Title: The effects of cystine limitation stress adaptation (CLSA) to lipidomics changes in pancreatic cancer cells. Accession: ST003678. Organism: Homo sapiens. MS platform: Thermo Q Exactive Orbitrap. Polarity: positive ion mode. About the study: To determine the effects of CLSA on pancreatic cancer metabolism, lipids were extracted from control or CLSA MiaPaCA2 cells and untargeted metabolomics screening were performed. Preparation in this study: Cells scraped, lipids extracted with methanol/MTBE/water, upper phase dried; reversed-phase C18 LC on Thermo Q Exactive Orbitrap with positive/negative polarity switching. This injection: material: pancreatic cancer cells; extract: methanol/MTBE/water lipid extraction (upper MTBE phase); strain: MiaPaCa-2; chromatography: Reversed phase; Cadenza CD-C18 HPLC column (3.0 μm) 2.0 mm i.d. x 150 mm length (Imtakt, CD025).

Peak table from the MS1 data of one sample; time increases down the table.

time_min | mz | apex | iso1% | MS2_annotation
1.76 | 243.1829 | 1.7e7 | - |
1.82 | 241.2036 | 1.4e7 | - |
1.82 | 485.3588 | 7.0e6 | 25 |
1.87 | 226.9515 | 5.1e7 | - |
1.87 | 158.9642 | 1.9e7 | - |
1.87 | 316.2119 | 1.5e7 | 16 |
1.87 | 202.1802 | 1.2e7 | - |
1.87 | 261.1309 | 1.1e7 | - |
1.87 | 173.0785 | 9.2e6 | - |
1.87 | 217.1046 | 7.7e6 | - |
1.87 | 344.2280 | 6.4e6 | - |
1.92 | 312.1529 | 2.7e7 | 18 | C18H22N3S+
1.92 | 215.1254 | 1.1e7 | - |
1.96 | 273.1672 | 1.5e7 | - |
1.96 | 216.1959 | 1.1e7 | - | C12H26NO2+
1.96 | 251.1853 | 9.2e6 | - |
1.96 | 166.0864 | 7.1e6 | - | C9H11NO2 [M+H]+
2.02 | 261.1097 | 1.1e7 | - |
2.07 | 239.1278 | 2.9e7 | 14 | C13H19O4+
2.07 | 442.3376 | 9.6e6 | 20 |
2.07 | 284.1856 | 8.0e6 | - |
2.11 | 404.2069 | 2.2e7 | 26 | C22H30NO6+
2.11 | 488.3010 | 1.3e7 | 35 | C28H42NO6+
2.11 | 163.0754 | 1.1e7 | - | C10H11O2+
2.11 | 340.2482 | 8.8e6 | - | C19H34NO4+
2.11 | 256.1543 | 8.5e6 | - |
2.16 | 477.3801 | 6.0e7 | 31 |
2.16 | 393.2860 | 5.9e7 | 25 |
2.16 | 257.1284 | 5.2e7 | 13 | C15H17N2O2+
2.16 | 463.3643 | 2.6e7 | 26 |
2.16 | 432.2382 | 7.9e6 | 26 |
2.16 | 435.3331 | 6.3e6 | 26 |
2.16 | 449.3487 | 6.3e6 | 35 |
2.31 | 270.3155 | 6.2e6 | - | C18H40N+
2.37 | 404.2194 | 6.3e6 | - |
2.42 | 316.2483 | 8.9e6 | 19 | C17H34NO4+
2.48 | 354.2850 | 2.2e7 | 22 | C17H40NO6+
2.48 | 244.2271 | 1.6e7 | 14 | C14H30NO2+
2.48 | 299.1754 | 8.2e6 | 23 |
2.48 | 272.2220 | 7.2e6 | - | C15H30NO3+
2.53 | 209.1901 | 1.5e7 | 13 | C14H25O+
2.53 | 200.2373 | 1.2e7 | 14 | C13H30N+
2.53 | 191.1795 | 9.2e6 | 13 | C14H23+
2.53 | 304.3180 | 6.5e6 | - |
2.56 | 304.2997 | 8.8e8 | 22 | C21H38N+
2.62 | 360.1804 | 2.3e7 | 21 | C20H26NO5+
2.62 | 343.1539 | 9.0e6 | 19 |
2.66 | 444.2745 | 8.4e6 | 30 |
2.70 | 269.2111 | 3.8e7 | 18 |
2.75 | 313.1433 | 2.2e7 | 21 |
2.75 | 414.2639 | 1.6e7 | 29 |
2.75 | 370.3316 | 1.2e7 | 31 | C22H44NO3+
2.75 | 215.1643 | 1.1e7 | 13 | C12H23O3+
2.75 | 251.2005 | 6.6e6 | 22 |
2.75 | 328.2845 | 6.4e6 | 18 | C19H38NO3+
2.79 | 708.4894 | 1.7e7 | 37 |
2.79 | 752.5156 | 1.1e7 | 41 |
2.84 | 664.4631 | 2.3e7 | 41 | C34H66NO11+
2.88 | 620.4369 | 2.9e7 | 39 | C32H62NO10+
2.88 | 267.1719 | 8.8e6 | - |
2.92 | 576.4108 | 3.9e7 | 31 |
2.92 | 301.1409 | 2.2e7 | 15 | C16H22NaO4+
2.92 | 399.2507 | 1.3e7 | - | C18H40O7P+
2.92 | 579.2928 | 9.8e6 | 47 | C32H44NaO8+
2.97 | 279.1590 | 7.9e8 | 17 |
2.97 | 149.0234 | 1.8e8 | 9 |
2.97 | 324.2168 | 4.2e7 | 17 |
2.97 | 205.0860 | 3.3e7 | 15 | C12H13O3+
2.97 | 574.3376 | 2.2e7 | 35 |
2.97 | 209.0809 | 1.3e7 | 16 |
2.97 | 317.1149 | 1.1e7 | 15 |
2.97 | 191.0703 | 6.5e6 | - |
2.99 | 380.2794 | 1.8e8 | 22 |
2.99 | 366.2639 | 6.7e7 | 27 |
2.99 | 338.2324 | 6.4e7 | 22 |
2.99 | 488.3583 | 6.2e7 | 28 |
2.99 | 532.3846 | 5.5e7 | 33 |
2.99 | 352.2482 | 4.9e7 | 21 |
3.05 | 444.3320 | 5.9e7 | 25 |
3.10 | 400.3058 | 3.1e7 | 27 | C22H42NO5+
3.13 | 356.2794 | 1.1e7 | 20 | C20H38NO4+
3.32 | 526.2932 | 9.0e6 | 29 | LPE 22:6, C27H44NO7P [M+H]+
3.36 | 332.3310 | 3.8e8 | 24 | C23H42N+
3.36 | 494.3242 | 1.4e7 | 24 |
3.46 | 502.2929 | 1.5e7 | 27 |
3.59 | 297.2424 | 1.6e7 | 20 |
3.59 | 398.3629 | 6.5e6 | 29 |
4.28 | 379.2380 | 8.2e6 | 24 |
4.28 | 463.3320 | 7.1e6 | 35 |
4.33 | 496.3400 | 7.1e6 | 32 | C24H51NO7P+
4.42 | 400.3421 | 1.0e7 | 26 | C23H46NO4+
4.56 | 654.3320 | 5.0e7 | 40 |
4.56 | 426.3578 | 9.0e6 | 28 | C25H48NO4+
4.56 | 724.4103 | 6.4e6 | 42 |
4.59 | 738.4259 | 1.8e7 | 44 |
4.59 | 696.3793 | 6.6e6 | 44 |
4.74 | 496.3400 | 4.2e7 | 26 | LPC 16:0, C24H50NO7P [M+H]+
4.94 | 522.3556 | 1.3e7 | 29 | LPC 18:1, C26H52NO7P [M+H]+
5.03 | 360.3624 | 1.2e7 | 30 | C25H46N [M]+
5.87 | 482.3608 | 1.3e7 | 26 |
7.85 | 406.2532 | 2.9e7 | 29 |
7.85 | 524.3714 | 9.2e6 | 30 |
10.25 | 284.2948 | 2.1e7 | 19 |
10.25 | 385.4153 | 8.5e6 | 27 |
10.50 | 310.3104 | 6.9e6 | 22 |
10.64 | 523.3609 | 1.2e7 | 34 |
10.64 | 518.4056 | 1.0e7 | 28 | C28H56NO7+
10.69 | 339.2870 | 7.5e6 | - |
11.08 | 450.3577 | 9.1e7 | 28 |
11.08 | 310.3104 | 6.4e6 | 15 |
11.11 | 391.2841 | 5.7e8 | 27 |
11.11 | 492.4048 | 2.7e8 | 31 |
11.11 | 478.3892 | 1.1e8 | 33 |
11.11 | 464.3735 | 6.7e7 | 29 |
11.11 | 798.5877 | 5.4e7 | 52 |
11.11 | 436.3421 | 3.3e7 | 25 | C26H46NO4+
11.11 | 803.5431 | 1.7e7 | 55 |
11.11 | 413.2659 | 1.2e7 | 28 |
11.11 | 449.3374 | 9.1e6 | 27 |
11.11 | 408.3107 | 9.0e6 | 37 |
11.11 | 279.1589 | 6.7e6 | 10 |
11.14 | 149.0232 | 3.7e7 | 6 |
11.40 | 472.4362 | 3.6e7 | 32 |
11.40 | 388.3421 | 2.7e7 | 25 | C22H46NO4+
11.40 | 430.3892 | 1.5e7 | 29 |
11.40 | 458.4204 | 1.4e7 | 31 |
11.40 | 371.3155 | 1.2e7 | 25 | Di(2-ethylhexyl) adipate, C22H42O4 [M+H]+
11.40 | 444.4048 | 1.1e7 | 27 | C26H54NO4+
11.40 | 540.4261 | 6.5e6 | 33 | C31H58NO6+
11.85 | 376.3421 | 7.6e7 | 24 | C21H46NO4+
11.85 | 381.2974 | 5.7e7 | 23 |
11.85 | 401.3414 | 2.6e7 | 27 |
11.85 | 739.6059 | 2.0e7 | 47 |
11.85 | 359.3155 | 1.4e7 | 24 | MG 18:0, C21H42O4 [M+H]+
11.90 | 320.2583 | 1.3e7 | - | C20H34NO2+
12.31 | 144.1747 | 6.7e6 | - | C9H22N+
12.66 | 144.1748 | 6.8e6 | - | C9H22N+
13.02 | 494.3607 | 6.9e6 | 30 |
13.14 | 520.4364 | 2.4e7 | 37 | C32H58NO4+
13.14 | 506.4208 | 9.3e6 | 36 | C31H56NO4+
13.14 | 478.3893 | 8.2e6 | 32 |
13.14 | 144.1747 | 6.3e6 | - |
13.17 | 492.4050 | 7.2e6 | 37 | C30H54NO4+
13.25 | 312.3260 | 4.0e7 | 22 |
13.25 | 413.4466 | 2.1e7 | 29 |
13.25 | 399.4310 | 1.3e7 | 25 |
13.32 | 144.1747 | 6.6e6 | - | C9H22N+
13.51 | 419.3157 | 3.0e7 | 27 |
13.51 | 585.2408 | 7.0e6 | - |
13.57 | 338.3417 | 5.9e7 | 25 |
13.57 | 355.3683 | 1.2e7 | - |
13.63 | 439.4624 | 9.6e6 | 29 |
14.02 | 340.3574 | 1.1e7 | 22 | C22H46NO+
14.02 | 736.5125 | 8.6e6 | 43 |
14.11 | 144.1748 | 7.0e6 | - | C9H22N+
14.24 | 144.1748 | 6.9e6 | - | C9H22N+
14.75 | 144.1748 | 7.4e6 | - | C9H22N+
14.95 | 792.5751 | 8.4e6 | 45 |
14.95 | 144.1748 | 8.1e6 | - | C9H22N+
15.08 | 548.4680 | 1.1e7 | 36 | C34H62NO4+
15.08 | 429.3729 | 9.2e6 | 32 | C29H49O2+
15.08 | 548.5034 | 8.0e6 | 36 |
15.16 | 776.5800 | 2.0e7 | 46 |
15.22 | 792.5752 | 6.3e6 | 40 | C42H83NO10P+
15.46 | 394.3469 | 1.2e8 | 30 |
15.46 | 186.2217 | 4.5e7 | - |
15.46 | 878.5696 | 1.0e7 | 49 |
15.62 | 613.2718 | 1.5e7 | 25 |
15.76 | 754.5382 | 1.1e7 | 40 |
15.93 | 779.5418 | 8.6e6 | - |
15.98 | 854.5696 | 3.5e7 | 61 | PC 42:10, C50H80NO8P [M+H]+
16.02 | 804.5541 | 7.2e7 | 51 | C46H78NO8P [M+H]+
16.06 | 778.5384 | 1.5e7 | - |
16.06 | 880.5853 | 1.4e7 | 66 |
16.20 | 750.5645 | 1.5e7 | 44 |
16.33 | 812.5226 | 8.4e6 | 39 | C47H75NO8P+
16.38 | 383.3309 | 1.2e7 | 28 |
16.38 | 144.1748 | 7.6e6 | - | C9H22N+
16.44 | 830.5697 | 4.3e7 | 49 |
16.55 | 762.5071 | 1.4e7 | 39 |
16.58 | 678.5071 | 1.8e8 | 41 | PC 28:0, C36H72NO8P [M+H]+
16.58 | 856.5852 | 2.4e7 | 58 | PC 42:9, C50H82NO8P [M+H]+
16.61 | 675.5438 | 1.1e8 | 39 | SM 32:1;O2, C37H75N2O6P [M+H]+
16.61 | 754.5382 | 3.6e7 | 39 |
16.65 | 704.5226 | 3.5e8 | 41 |
16.65 | 780.5539 | 9.3e7 | 48 |
16.65 | 882.6017 | 6.4e6 | 54 |
16.75 | 730.5382 | 4.0e8 | 46 |
16.78 | 701.5594 | 1.6e8 | 43 | SM 34:2;O2, C39H77N2O6P [M+H]+
16.97 | 818.5694 | 1.1e7 | 52 | C47H80NO8P [M+H]+
17.02 | 792.5537 | 7.5e6 | 68 | C45H79NO8P+
17.05 | 756.5537 | 3.1e8 | 47 |
17.05 | 738.5070 | 2.7e7 | 53 |
17.05 | 834.5283 | 6.1e6 | 50 |
17.10 | 702.5630 | 8.5e6 | - |
17.16 | 688.4914 | 1.9e7 | 42 |
17.21 | 806.5694 | 6.2e7 | 49 | C46H81NO8P+
17.21 | 882.6007 | 7.0e6 | 58 | C52H84NO8P [M+H]+
17.27 | 780.5538 | 1.3e8 | 48 |
17.32 | 832.5852 | 3.4e7 | 49 |
17.32 | 144.1747 | 7.2e6 | - | C9H22N+
17.38 | 782.5692 | 1.2e8 | 50 |
17.38 | 858.6004 | 1.0e7 | 68 |
17.38 | 677.5594 | 6.6e6 | - | SM 32:0;O2, C37H77N2O6P [M+H]+
17.42 | 902.5755 | 7.2e7 | 55 | PI 38:5, C47H81O13P [M+NH4]+
17.42 | 714.5072 | 1.0e7 | 48 | C39H73NO8P+
17.47 | 641.3031 | 8.5e7 | 27 |
17.47 | 494.5662 | 6.2e6 | - |
17.52 | 876.5598 | 2.7e7 | 52 |
17.52 | 852.5599 | 2.2e7 | 54 | PI 34:2, C43H79O13P [M+NH4]+
17.52 | 768.5539 | 1.8e7 | 50 |
17.54 | 692.5227 | 1.1e8 | 41 | C37H75NO8P+
17.54 | 794.5694 | 3.3e7 | 49 |
17.54 | 826.5439 | 1.1e7 | 36 |
17.54 | 820.5852 | 1.0e7 | 48 | C47H82NO8P [M+H]+
17.59 | 718.5382 | 1.5e8 | 44 |
17.59 | 744.5538 | 1.2e8 | 50 |
17.61 | 689.5593 | 1.0e8 | 40 |
17.61 | 764.5220 | 1.3e7 | 42 | C43H75NO8P+
17.65 | 738.5053 | 1.1e7 | 42 | C41H73NO8P+
17.69 | 664.5277 | 1.9e7 | 40 | PC O-28:0, C36H74NO7P [M+H]+
17.69 | 734.4967 | 9.5e6 | 41 | PS 32:1, C38H72NO10P [M+H]+
17.73 | 858.6004 | 1.2e7 | 50 | PC 42:8, C50H84NO8P [M+H]+
17.77 | 832.5849 | 3.4e8 | 56 |
17.82 | 878.5755 | 1.1e7 | 55 | PI 36:3, C45H81O13P [M+NH4]+
17.89 | 806.5694 | 5.1e8 | 50 | PC 38:6, C46H80NO8P [M+H]+
17.89 | 770.5694 | 5.0e7 | 45 |
17.94 | 764.5586 | 9.4e6 | 42 | PC O-36:6, C44H78NO7P [M+H]+
17.94 | 740.5225 | 6.5e6 | 53 |
17.97 | 730.5384 | 3.8e7 | 49 |
17.97 | 702.5072 | 6.8e6 | 43 | C38H73NO8P+
17.97 | 778.5748 | 6.4e6 | 42 |
18.03 | 472.2576 | 1.4e7 | - |
18.03 | 474.2553 | 1.2e7 | - |
18.03 | 716.5588 | 8.1e6 | 43 |
18.08 | 706.5384 | 1.7e7 | 43 | PC 30:0, C38H76NO8P [M+H]+
18.08 | 510.4886 | 1.2e7 | - | Cer 32:1;O2, C32H63NO3 [M+H]+
18.14 | 792.5901 | 2.6e7 | 47 |
18.19 | 790.5382 | 9.3e7 | 49 |
18.19 | 703.5749 | 2.8e7 | 45 |
18.19 | 796.5850 | 1.2e7 | 53 | C45H83NO8P+
18.19 | 904.5912 | 9.4e6 | 54 |
18.24 | 766.5743 | 5.8e7 | 53 |
18.24 | 536.5041 | 8.2e6 | - |
18.27 | 808.5850 | 4.8e8 | 51 |
18.27 | 764.5224 | 5.5e7 | 46 |
18.31 | 834.6006 | 1.3e8 | 53 |
18.37 | 758.5693 | 7.4e8 | 48 |
18.37 | 782.5693 | 5.1e8 | 46 |
18.43 | 706.5381 | 5.5e8 | 43 | C38H77NO8P+
18.43 | 1024.6777 | 6.9e6 | - |
18.49 | 732.5536 | 1.3e9 | 46 |
18.51 | 790.5741 | 1.9e7 | 56 | PC O-38:7, C46H80NO7P [M+H]+
18.58 | 703.5749 | 9.6e8 | 44 |
18.58 | 678.5426 | 6.2e6 | 57 | C37H76NO7P [M+H]+
18.65 | 862.6249 | 5.0e7 | 56 | C46H88NO13+
18.69 | 784.5850 | 5.6e8 | 50 |
18.69 | 729.5907 | 2.3e7 | 54 | SM 36:2;O2, C41H81N2O6P [M+H]+
18.72 | 766.5381 | 9.8e7 | 46 | C43H77NO8P+
18.72 | 818.6057 | 4.6e7 | 51 | PC O-40:7, C48H84NO7P [M+H]+
18.72 | 724.5283 | 1.1e7 | 37 |
18.76 | 758.5695 | 1.0e9 | 47 | C42H81NO8P+
18.76 | 792.5544 | 2.3e7 | 59 | C45H79NO8P+
18.79 | 740.5227 | 7.2e7 | 44 | C41H75NO8P+
18.85 | 792.5901 | 3.0e8 | 46 | PC O-38:6, C46H82NO7P [M+H]+
18.85 | 716.5228 | 9.9e7 | 45 |
18.85 | 836.5438 | 2.8e7 | 51 | PS 40:6, C46H78NO10P [M+H]+
18.85 | 834.6010 | 1.7e7 | 52 |
18.89 | 690.5072 | 1.0e8 | 39 |
18.89 | 774.5433 | 3.0e7 | 41 |
18.89 | 664.4915 | 8.4e6 | 43 | PE 30:0, C35H70NO8P [M+H]+
18.89 | 796.5840 | 6.9e6 | 60 | C45H83NO8P+
18.91 | 720.5542 | 4.8e7 | 41 | PC 31:0, C39H78NO8P [M+H]+
18.96 | 700.5725 | 8.3e7 | 46 | HexCer 34:1;O2, C40H77NO8 [M+H]+
18.96 | 808.5851 | 2.7e7 | 53 |
18.96 | 530.4784 | 7.9e6 | 35 | DG 28:0, C31H60O5 [M+NH4]+
19.01 | 810.6008 | 2.1e8 | 51 |
19.01 | 748.5279 | 1.5e8 | 44 |
19.04 | 766.5745 | 9.5e7 | 47 | PC O-36:5, C44H80NO7P [M+H]+
19.04 | 822.6005 | 1.4e7 | 61 | C47H85NO8P+
19.09 | 742.5387 | 5.6e7 | 45 | C41H77NO8P+
19.09 | 880.5910 | 3.4e7 | 47 |
19.12 | 854.5754 | 3.2e7 | 47 | PI 34:1, C43H81O13P [M+NH4]+
19.12 | 742.5744 | 9.6e6 | 50 |
19.15 | 669.3345 | 8.0e7 | 30 |
19.15 | 776.5583 | 1.5e7 | 43 |
19.15 | 522.5977 | 7.2e6 | 32 |
19.19 | 772.5852 | 2.8e8 | 46 |
19.19 | 904.5911 | 1.0e8 | 53 |
19.19 | 690.5434 | 4.0e7 | 49 | PC O-30:1, C38H76NO7P [M+H]+
19.19 | 716.5590 | 3.8e7 | 47 | PC O-32:2, C40H78NO7P [M+H]+
19.19 | 796.5827 | 9.9e6 | 55 |
19.19 | 734.5603 | 9.7e6 | - |
19.24 | 705.5907 | 9.4e7 | 43 | SM 34:0;O2, C39H81N2O6P [M+H]+
19.24 | 820.6215 | 4.4e7 | 42 | PC O-40:6, C48H86NO7P [M+H]+
19.28 | 746.5696 | 4.1e8 | 46 |
19.28 | 788.5437 | 1.0e7 | 47 | PS 36:2, C42H78NO10P [M+H]+
19.33 | 720.5539 | 1.9e8 | 47 | C39H79NO8P+
19.33 | 750.5433 | 1.2e8 | 45 | C43H77NO7P+
19.33 | 766.5617 | 3.1e7 | 48 |
19.33 | 860.6162 | 1.0e7 | 63 |
19.36 | 744.5902 | 3.9e7 | 49 |
19.40 | 768.5901 | 5.8e8 | 50 | PC O-36:4, C44H82NO7P [M+H]+
19.40 | 794.6058 | 2.1e8 | 53 | PC O-38:5, C46H84NO7P [M+H]+
19.40 | 762.5277 | 2.7e7 | 49 | PS 34:1, C40H76NO10P [M+H]+
19.40 | 838.5594 | 1.8e7 | 57 |
19.42 | 836.6161 | 6.3e7 | 51 |
19.42 | 798.6003 | 2.7e7 | 52 | C45H85NO8P+
19.46 | 768.5563 | 1.7e7 | 51 |
19.49 | 692.5591 | 2.8e8 | 41 |
19.49 | 742.5745 | 2.1e7 | 49 | PC O-34:3, C42H80NO7P [M+H]+
19.49 | 776.5589 | 7.9e6 | 77 | C45H79NO7P+
19.52 | 718.5746 | 3.8e8 | 44 | PC O-32:1, C40H80NO7P [M+H]+
19.52 | 810.6008 | 1.2e8 | 52 | PC 38:4, C46H84NO8P [M+H]+
19.52 | 717.5908 | 1.9e7 | - |
19.57 | 724.5277 | 2.2e8 | 48 | C41H75NO7P+
19.57 | 834.6009 | 7.7e7 | 54 | PC 40:6, C48H84NO8P [M+H]+
19.60 | 862.6320 | 1.8e7 | 57 |
19.63 | 770.6058 | 7.5e7 | 48 |
19.63 | 784.5848 | 2.6e7 | 55 |
19.63 | 880.5912 | 9.6e6 | 48 | PI 36:2, C45H83O13P [M+NH4]+
19.68 | 730.5388 | 2.9e7 | 38 | C40H77NO8P+
19.68 | 754.5375 | 1.2e7 | 45 |
19.68 | 806.6054 | 8.6e6 | 49 |
19.74 | 778.5744 | 3.2e7 | 48 |
19.74 | 186.2217 | 2.8e7 | 13 |
19.74 | 704.5228 | 1.9e7 | 39 |
19.74 | 674.5123 | 1.3e7 | 38 |
19.74 | 704.5589 | 6.5e6 | 51 |
19.78 | 744.5902 | 3.6e8 | 46 |
19.81 | 820.6214 | 1.2e7 | 53 | PC O-40:6, C48H86NO7P [M+H]+
19.81 | 788.5446 | 9.2e6 | 54 | PS 36:2, C42H78NO10P [M+H]+
19.81 | 782.6055 | 8.5e6 | 41 | C45H85NO7P+
19.81 | 824.6158 | 6.5e6 | 57 | C47H86NO8P [M+H]+
19.85 | 726.5434 | 1.6e8 | 47 |
19.85 | 734.5696 | 4.0e7 | 43 |
19.85 | 794.5672 | 1.3e7 | 43 | C45H81NO8P+
19.88 | 752.5590 | 1.2e8 | 48 | C43H79NO7P+
19.93 | 538.5197 | 1.3e8 | 35 |
19.93 | 520.5085 | 8.7e6 | - | Cer 34:1;O2, C34H67NO3 [M+H-H2O]+
19.96 | 796.6205 | 8.7e6 | 54 |
19.99 | 786.6007 | 1.1e9 | 48 |
20.01 | 792.5538 | 3.8e7 | 52 | C45H79NO8P+
20.07 | 810.6006 | 5.7e7 | 48 |
20.10 | 760.5276 | 1.0e7 | - |
20.13 | 760.6572 | 1.5e7 | 42 |
20.16 | 760.5851 | 2.2e9 | 47 | PC 34:1, C42H82NO8P [M+H]+
20.16 | 770.6057 | 2.2e7 | 49 |
20.22 | 812.6163 | 4.9e7 | 48 |
20.24 | 734.5696 | 1.3e9 | 44 |
20.28 | 718.5744 | 9.7e6 | 55 | PC O-32:1, C40H80NO7P [M+H]+
20.28 | 734.5013 | 9.4e6 | - |
20.32 | 702.5436 | 1.2e7 | 33 |
20.32 | 726.5438 | 9.7e6 | 50 |
20.36 | 732.5893 | 6.1e7 | 45 |
20.36 | 537.5359 | 2.0e7 | 37 |
20.41 | 706.5748 | 1.0e8 | 44 | PC O-31:0, C39H80NO7P [M+H]+
20.41 | 822.6368 | 2.5e7 | 54 | PC O-40:5, C48H88NO7P [M+H]+
20.41 | 890.6565 | 8.2e6 | 62 | C48H91NO13 [M+H]+
20.46 | 731.6065 | 1.9e8 | 40 | SM 36:1;O2, C41H83N2O6P [M+H]+
20.51 | 744.5540 | 2.0e8 | 48 |
20.51 | 768.5540 | 1.9e8 | 45 | C43H79NO8P+
20.51 | 840.5753 | 1.0e7 | 61 |
20.53 | 794.5697 | 4.7e7 | 50 |
20.53 | 540.5355 | 1.1e7 | 35 |
20.57 | 796.6215 | 1.3e8 | 55 |
20.57 | 820.6217 | 3.6e7 | 55 | PC O-40:6, C48H86NO7P [M+H]+
20.60 | 718.5386 | 3.1e8 | 45 |
20.65 | 728.5591 | 1.1e7 | 47 | C41H79NO7P+
20.65 | 771.5688 | 6.6e6 | - |
20.69 | 748.5855 | 7.9e7 | 47 |
20.69 | 776.5593 | 3.2e7 | 52 | C45H79NO7P+
20.69 | 692.5230 | 2.0e7 | 46 |
20.69 | 758.6049 | 7.7e6 | 47 |
20.69 | 660.5566 | 7.4e6 | 41 | C41H70O5 [M+NH4]+
20.69 | 550.6289 | 7.3e6 | 42 |
20.69 | 634.5408 | 7.2e6 | 49 |
20.73 | 752.5593 | 7.1e7 | 47 |
20.73 | 770.6058 | 4.0e7 | 44 |
20.73 | 822.6367 | 3.7e7 | 50 |
20.73 | 864.6478 | 2.4e7 | 51 |
20.73 | 740.5593 | 8.7e6 | 49 |
20.73 | 809.6536 | 8.1e6 | 51 |
20.78 | 800.6165 | 1.7e8 | 48 |
20.78 | 838.6321 | 4.8e7 | 50 |
20.78 | 794.6062 | 2.6e7 | 51 | C46H84NO7P [M+H]+
20.78 | 728.6040 | 1.3e7 | 48 | HexCer 36:1;O2, C42H81NO8 [M+H]+
20.83 | 812.6164 | 8.4e7 | 48 |
20.83 | 780.5899 | 2.0e7 | 54 |
20.87 | 774.6006 | 2.2e8 | 48 |
20.87 | 697.3657 | 8.8e7 | 33 |
20.87 | 744.5545 | 6.6e7 | 47 |
20.87 | 882.6067 | 3.9e7 | 53 | PI 36:1, C45H85O13P [M+NH4]+
20.87 | 610.5407 | 3.8e7 | 45 |
20.91 | 744.5903 | 1.9e8 | 48 |
20.91 | 721.5919 | 7.7e6 | 20 |
20.96 | 584.5252 | 6.0e7 | 37 |
20.96 | 668.6191 | 6.5e6 | 43 |
20.96 | 826.6322 | 6.4e6 | 61 |
21.00 | 772.6216 | 1.3e8 | 48 |
